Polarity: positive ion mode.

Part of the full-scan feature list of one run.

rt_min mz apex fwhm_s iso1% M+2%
4.19 575.790 7.3e4 2 - -
4.19 575.642 6.8e4 2 50 -
4.19 568.786 6.8e4 2 50 -
4.27 246.241 1.3e5 2 13 -
4.27 187.127 1.7e5 2 8 4
4.27 435.167 1.7e5 3 16 47
4.36 716.457 8.8e4 2 32 -
4.39 261.110 1.6e5 3 11 -
4.51 214.918 1.1e6 1 - -
4.51 84.959 1.0e6 1 - -
4.51 232.928 8.6e4 1 - -
4.66 158.154 1.2e5 3 9 -
4.88 274.273 4.1e5 3 13 1
4.94 290.267 7.8e4 3 16 -
4.96 616.177 1.3e5 3 31 6
5.01 214.918 1.1e6 1 - -
5.01 84.959 1.0e6 1 - -
5.01 344.877 2.1e5 2 - -
5.01 232.928 9.8e4 2 - -
5.01 195.973 8.4e4 2 - -
5.05 200.237 6.4e4 3 14 -
5.11 242.285 2.4e5 2 13 -
5.28 125.986 2.0e5 106 - -
5.45 459.249 9.2e5 3 18 2
5.45 475.221 1.7e5 3 18 8
5.51 214.918 1.1e6 1 - -
5.51 84.958 9.6e5 1 - -
5.51 344.876 1.8e5 2 - -
5.51 232.928 9.1e4 2 - -
5.61 354.284 8.1e4 3 16 2
5.61 359.240 7.1e4 3 14 3
5.62 337.105 2.5e5 3 14 2
5.62 468.310 2.9e5 3 16 3
5.70 282.281 6.8e5 3 14 -
5.73 289.143 7.2e4 3 13 2
5.77 452.277 1.0e5 3 18 3
5.79 372.313 9.4e4 3 20 -
5.80 494.326 6.0e5 3 19 3
5.80 266.641 1.3e5 4 24 -
5.84 299.218 1.3e5 3 12 3
5.90 520.341 1.5e5 3 23 4
5.95 482.325 1.7e5 3 18 3
5.98 568.340 9.1e4 3 26 5
5.99 478.294 3.2e5 3 19 3
5.99 502.293 1.1e5 3 24 -
6.01 214.918 1.1e6 1 - -
6.01 84.958 9.8e5 1 - -
6.01 232.928 9.2e4 2 - -
6.01 195.973 8.2e4 2 - -
6.02 520.341 2.6e6 3 24 3
6.02 279.650 5.0e5 3 22 -
6.02 542.324 4.8e5 3 18 -
6.02 544.339 3.2e5 3 23 3
6.02 104.108 1.5e5 5 5 -
6.02 520.572 1.1e5 3 17 -
6.10 424.342 1.2e5 3 21 3
6.16 518.322 2.3e5 3 18 -
6.17 496.344 1.4e6 3 17 2
6.17 267.651 2.1e5 3 23 -
6.22 478.321 7.3e4 3 29 8
6.26 313.235 2.5e5 3 15 2
6.26 546.356 1.2e5 3 22 4
6.26 269.207 9.3e4 3 14 -
6.26 752.512 7.6e4 3 35 10
6.27 246.626 1.8e5 3 - -
6.27 449.198 9.5e4 3 16 -
6.27 492.241 9.1e4 2 16 -
6.27 454.294 2.1e6 3 16 2
6.27 436.282 1.9e5 3 17 2
6.27 476.274 1.8e5 3 17 -
6.27 708.487 1.6e5 3 30 7
6.27 454.509 9.7e4 3 11 -
6.28 494.290 2.5e5 3 43 -
6.29 664.462 2.0e5 4 28 6
6.29 987.567 7.0e4 3 44 13
6.29 669.418 7.0e4 3 33 7
6.30 459.248 1.1e5 4 18 3
6.31 497.347 5.8e6 4 15 2
6.31 496.567 1.8e6 3 16 -
6.31 515.317 1.4e6 3 47 -
6.31 991.667 7.9e5 3 44 10
6.31 496.854 4.6e5 3 - -
6.31 762.980 2.9e5 3 78 -
6.31 497.858 2.9e5 3 - -
6.31 599.439 2.9e5 2 23 4
6.31 478.330 2.6e5 3 21 -
6.31 534.296 1.7e5 4 20 7
6.31 497.962 1.3e5 3 - -
6.31 507.322 1.3e5 3 57 -
6.31 268.656 1.1e5 4 - -
6.31 518.555 1.0e5 5 - -
6.31 496.347 9.7e6 4 - -
6.31 518.322 2.7e6 5 18 2
6.31 267.648 2.2e6 4 21 -
6.31 496.741 4.7e5 4 43 -
6.31 580.292 2.3e5 5 20 -
6.31 625.390 8.6e4 4 28 5
6.32 620.435 2.6e5 5 26 5
6.32 276.650 9.9e4 5 27 -
6.33 581.365 1.0e5 3 26 5
6.34 522.355 4.6e5 3 18 -
6.34 576.410 3.7e5 4 24 4
6.34 400.342 1.0e6 3 19 3
6.35 537.338 1.3e5 4 23 4
6.35 544.336 6.7e4 3 22 -
6.35 532.386 3.5e5 4 23 -
6.36 488.357 2.4e5 4 22 3
6.36 493.315 1.9e5 4 22 -
6.36 104.108 1.3e5 11 4 -
6.37 449.289 1.9e5 3 21 3
6.37 444.333 1.1e5 4 21 -
6.37 405.261 1.7e5 4 18 3
6.37 361.235 9.6e4 3 20 3
6.38 125.987 9.5e4 6 3 -
6.43 259.631 2.4e5 4 23 -
6.43 475.215 2.1e5 3 - -
6.43 518.258 1.3e5 2 17 -
6.44 426.359 8.8e5 3 20 -
6.44 502.292 3.0e5 3 18 -
6.44 462.298 2.4e5 3 17 2
6.44 339.289 1.9e5 3 17 2
6.44 480.534 1.7e5 3 17 -
6.44 480.310 3.5e6 4 23 2
6.45 520.308 1.4e5 3 48 -
6.45 544.576 6.4e4 6 - -
6.46 544.337 2.2e6 6 17 -
6.46 478.279 9.0e4 3 44 -
6.46 522.589 5.7e5 3 17 -
6.46 522.771 1.9e5 3 40 -
6.46 522.883 1.5e5 3 54 -
6.46 541.330 1.2e5 3 53 -
6.46 560.311 8.1e4 5 23 9
6.47 522.359 5.9e6 5 52 6
6.47 280.657 7.5e5 4 22 -
6.47 438.511 3.2e5 4 19 -
6.47 499.299 2.5e5 3 48 -
6.47 504.344 1.2e5 4 22 -
6.47 438.784 7.8e4 3 - -
6.47 438.301 5.1e6 4 24 4
6.47 482.362 5.0e5 3 19 2
6.47 460.281 3.3e5 4 16 -
6.47 238.627 2.7e5 4 18 -
6.47 433.202 1.6e5 4 16 -
6.47 438.678 1.2e5 3 38 -
6.47 457.274 8.8e4 3 47 -
6.47 266.287 8.1e4 3 - -
6.48 476.246 1.1e5 4 - -
6.51 214.918 1.0e6 1 - -
6.51 84.958 9.4e5 1 - -
6.54 383.205 2.5e5 3 14 2
6.56 510.355 6.9e4 6 22 -
6.59 358.367 1.8e5 3 19 3
6.61 464.315 2.2e6 4 17 4
6.61 459.219 1.1e5 4 15 -
6.61 486.296 1.1e5 4 19 -
6.61 251.636 9.4e4 5 22 -
6.61 464.531 9.1e4 4 12 -
6.63 508.377 1.6e5 3 23 -
6.63 570.353 7.4e4 3 23 6
6.63 368.352 6.8e4 3 20 -
6.64 548.372 2.7e5 3 23 3
6.64 468.309 1.2e5 4 17 2
6.67 510.354 4.1e5 3 19 3
6.69 283.223 1.4e5 4 13 -
6.70 327.252 3.8e5 3 13 2
6.73 452.313 1.6e5 4 18 -
6.77 125.987 9.5e4 30 - -
6.79 490.330 6.6e4 3 23 5
6.83 428.373 5.9e5 3 20 4
6.84 452.313 3.3e5 3 16 4
6.87 482.326 1.9e5 3 19 2
6.87 341.303 1.3e5 4 19 -
6.87 454.390 1.1e5 3 25 4
6.90 524.372 3.0e5 4 21 3
6.99 782.563 7.6e4 2 35 -
7.00 425.215 1.6e5 3 16 -
7.00 520.273 1.3e5 4 18 -
7.01 214.917 1.0e6 2 - -
7.01 84.958 9.0e5 1 - -
7.02 504.307 8.9e5 4 15 -
7.02 501.300 1.4e5 3 46 -
7.02 482.327 4.1e6 5 38 4
7.02 464.315 6.3e5 4 17 -
7.02 341.306 4.5e5 4 16 2
7.02 482.549 3.0e5 4 19 -
7.02 260.641 2.9e5 4 20 -
7.02 482.726 1.1e5 4 28 -
7.02 477.230 1.1e5 3 17 -
7.02 482.834 8.5e4 4 - -
7.04 522.322 2.1e5 3 47 -
7.04 524.377 5.3e6 5 56 8
7.04 524.785 2.3e5 3 38 -
7.04 525.902 1.0e5 3 - -
7.05 546.353 2.9e6 5 25 3
7.05 524.607 6.0e5 4 18 -
7.05 524.902 1.6e5 4 - -
7.05 506.359 7.7e4 4 25 5
7.05 281.666 5.4e5 4 23 -
7.05 543.348 1.3e5 3 54 -
7.05 562.328 1.3e5 5 22 9
7.05 282.164 1.2e5 3 - -
7.05 506.364 7.9e4 3 24 5
7.06 546.593 1.2e5 5 7 -
7.06 487.282 1.0e5 4 20 -
7.06 608.324 6.7e4 5 25 -
7.08 104.108 1.2e5 8 5 -
7.12 508.341 2.4e5 3 20 3
7.14 550.388 5.7e5 4 22 3
7.14 572.368 9.3e4 6 24 -
7.20 303.231 2.5e5 3 17 2
7.20 782.566 1.2e5 7 37 -
7.21 725.554 9.5e4 6 36 -
7.21 252.643 1.5e5 4 22 -
7.21 461.235 6.7e4 4 19 -
7.22 466.333 4.4e6 5 41 11
7.22 488.312 7.0e5 4 17 7
7.22 466.549 3.6e5 4 18 -
7.22 456.404 2.1e5 3 22 3
7.22 466.721 1.5e5 4 - -
7.22 466.827 1.0e5 4 - -
7.22 294.318 9.8e4 4 - -
7.22 485.305 7.6e4 3 48 -
7.22 504.281 7.6e4 4 20 9
7.22 735.420 7.4e4 3 39 12
7.23 456.408 1.9e5 3 - -
7.24 508.374 1.8e5 3 20 -
7.24 510.391 2.4e5 4 20 3
7.24 532.378 1.3e5 4 20 -
7.24 482.421 7.5e4 3 24 3
7.27 526.314 2.0e5 9 18 3
7.31 492.345 2.6e5 4 20 5
7.45 367.194 1.4e5 3 17 3
7.46 329.250 1.5e6 3 17 1
7.46 373.214 1.1e5 3 16 2
7.46 311.236 8.7e4 3 20 -
7.46 385.167 7.2e4 3 22 34
7.51 84.958 8.8e5 1 - -
7.54 237.219 8.5e4 4 16 -
7.54 742.501 3.8e5 2 34 7
7.55 714.469 6.1e5 3 34 6
7.55 307.127 1.6e5 3 12 -
7.56 735.398 7.3e5 4 37 12
7.56 473.193 4.7e5 3 19 3
7.56 719.696 3.5e5 3 21 3
7.56 719.910 1.3e5 3 25 -
7.56 719.805 1.3e5 3 - -
7.56 720.042 1.0e5 3 51 -
7.57 741.404 1.2e5 3 - -
7.57 719.427 5.1e6 4 58 13
7.58 717.409 6.0e5 3 36 -
7.58 287.239 4.0e5 3 - -
7.58 269.227 1.4e5 3 - -
7.58 343.196 1.4e5 4 16 3
7.58 305.563 7.8e4 3 - -
7.58 288.239 6.9e4 3 - -
7.58 305.248 3.8e6 4 20 1
7.58 760.586 4.7e5 44 34 6
7.58 703.575 2.5e5 37 34 14
7.58 786.600 2.0e5 42 36 16
7.58 361.168 1.6e5 4 19 34
7.58 221.154 6.9e4 3 - -
7.59 349.211 1.4e5 4 17 -
7.59 368.424 1.4e5 3 23 3
7.59 758.567 1.0e5 45 35 -
7.61 313.275 6.5e4 3 17 -
7.65 331.264 4.0e5 2 18 2
7.68 782.565 1.5e6 4 33 -
7.68 263.237 8.4e5 3 14 -
7.68 725.557 5.3e5 4 35 14
7.68 245.227 2.3e5 3 15 -
7.68 808.582 5.1e5 4 38 26
7.68 780.551 3.0e5 4 35 -
7.68 337.167 1.8e5 4 17 33
7.68 806.564 1.3e5 4 37 -
7.68 754.534 1.1e5 4 37 -
7.68 832.578 7.4e4 4 40 -
7.71 339.288 6.7e4 3 20 -
7.73 313.275 1.9e5 3 17 2
7.79 282.222 2.1e5 3 16 2
7.80 552.401 6.9e4 4 25 -
7.81 339.288 1.5e5 3 17 -
7.81 357.299 8.8e4 3 19 -
7.84 307.264 1.8e5 3 16 2
7.92 139.988 1.1e5 25 - -
7.97 494.360 6.0e5 4 21 -
7.97 516.344 2.0e5 4 20 -
8.01 520.378 1.7e5 5 22 5
8.01 542.357 6.5e4 4 - -
8.02 406.328 1.8e5 6 18 -
8.02 338.341 1.1e5 6 21 -
8.06 198.185 8.6e4 108 12 -
8.13 782.565 2.3e6 4 42 10
8.13 808.582 8.8e5 3 35 20
8.13 725.560 8.3e5 4 32 18
8.13 780.551 5.4e5 3 35 -
8.13 806.564 2.1e5 3 38 -
8.13 754.537 2.0e5 3 33 -
8.13 832.579 1.2e5 3 36 -
8.13 782.851 8.6e4 3 11 2
8.13 850.552 7.1e4 6 34 9
8.13 756.548 7.0e4 3 25 -
8.14 651.565 2.9e5 3 33 6
8.19 196.169 2.4e5 116 - -
8.58 413.266 7.5e5 4 18 2
8.59 391.283 6.5e4 4 22 9
8.74 338.342 6.6e5 3 16 2
9.53 553.392 1.3e5 4 27 8
9.54 553.387 1.4e5 3 26 7
9.54 531.406 6.6e4 4 33 11
10.18 429.373 8.8e4 5 - -
10.58 144.984 2.2e6 2 - -
10.58 103.956 1.4e6 2 1 45
10.58 146.982 9.8e5 2 3 -
10.58 145.984 7.3e4 2 - -
10.58 413.264 7.0e4 2 22 -
10.58 493.314 1.1e5 3 23 -
10.58 537.338 1.1e5 2 26 -
10.58 449.287 1.1e5 3 21 -
10.58 581.365 8.7e4 2 28 6
10.58 405.260 7.9e4 3 19 -
10.59 124.088 6.8e5 6 - -
10.59 850.552 7.1e5 1 37 11
10.59 247.167 2.4e5 2 - -
10.59 876.569 2.3e5 1 14 8
10.59 798.535 2.1e5 3 36 -
10.59 824.550 1.1e5 2 - -
10.59 349.182 1.1e5 2 12 -
10.59 230.141 1.1e5 2 - -
10.59 305.158 7.2e4 2 - -
10.59 261.130 6.8e4 2 9 -
10.60 782.566 4.2e6 2 43 10
10.60 808.582 1.6e6 2 37 27
10.60 798.542 2.0e5 2 39 -
10.60 834.594 1.8e5 2 32 19
10.60 782.851 1.7e5 1 12 -
10.60 756.550 1.5e5 2 33 -
10.60 727.567 1.0e5 1 - -
10.60 766.573 7.4e4 2 - -
10.60 832.580 6.9e4 2 - -
10.60 786.600 2.5e6 2 35 17
10.60 214.918 5.0e5 2 - -
10.60 812.612 2.4e5 2 - -
10.60 760.863 2.3e5 2 14 -
10.60 780.557 1.1e5 2 27 -
10.60 813.678 1.1e5 2 - -
10.60 844.535 9.2e4 2 35 -
10.60 239.966 9.0e4 2 17 -
10.60 746.596 8.4e4 2 - -
10.60 758.564 8.2e4 2 25 -
10.60 779.556 7.5e4 1 - -
10.60 344.873 7.4e4 1 - -
10.60 806.569 7.3e4 2 32 -
10.60 792.568 7.0e4 2 81 -
10.61 760.586 6.5e6 2 36 7
10.61 399.772 6.4e5 2 41 -
10.61 412.780 2.4e5 2 47 -
10.61 734.566 2.4e5 2 35 -
10.61 478.328 2.3e5 2 23 -
10.61 705.587 1.7e5 2 37 -
10.61 703.572 1.4e5 2 39 -
10.61 504.346 1.2e5 2 25 -
10.61 464.749 8.3e4 2 51 -
10.61 372.272 6.5e4 2 44 -
10.61 139.988 3.9e5 3 6 38
10.61 98.960 8.7e4 3 - -
10.62 137.987 9.3e4 7 - -
10.63 96.961 6.9e4 8 - -
10.64 124.086 9.6e4 5 - -
10.67 128.951 2.8e5 41 - -
10.68 158.960 1.1e5 17 - -
10.70 130.967 4.4e5 14 3 -
10.70 125.985 2.9e5 21 - -
10.72 97.992 8.4e4 14 - -
10.91 154.989 7.6e4 31 - -
10.92 113.964 5.6e5 37 3 -
11.00 214.917 1.2e6 1 - -
11.00 84.958 1.0e6 1 - -
11.00 232.927 1.0e5 1 - -
11.00 298.043 9.8e4 1 - -
11.00 279.094 6.7e4 2 3 -
11.09 141.960 4.3e5 41 - -
11.50 214.917 1.2e6 1 - -
11.50 84.959 1.1e6 1 1 -
11.50 298.043 1.3e5 1 12 -
11.50 232.928 1.0e5 3 - -
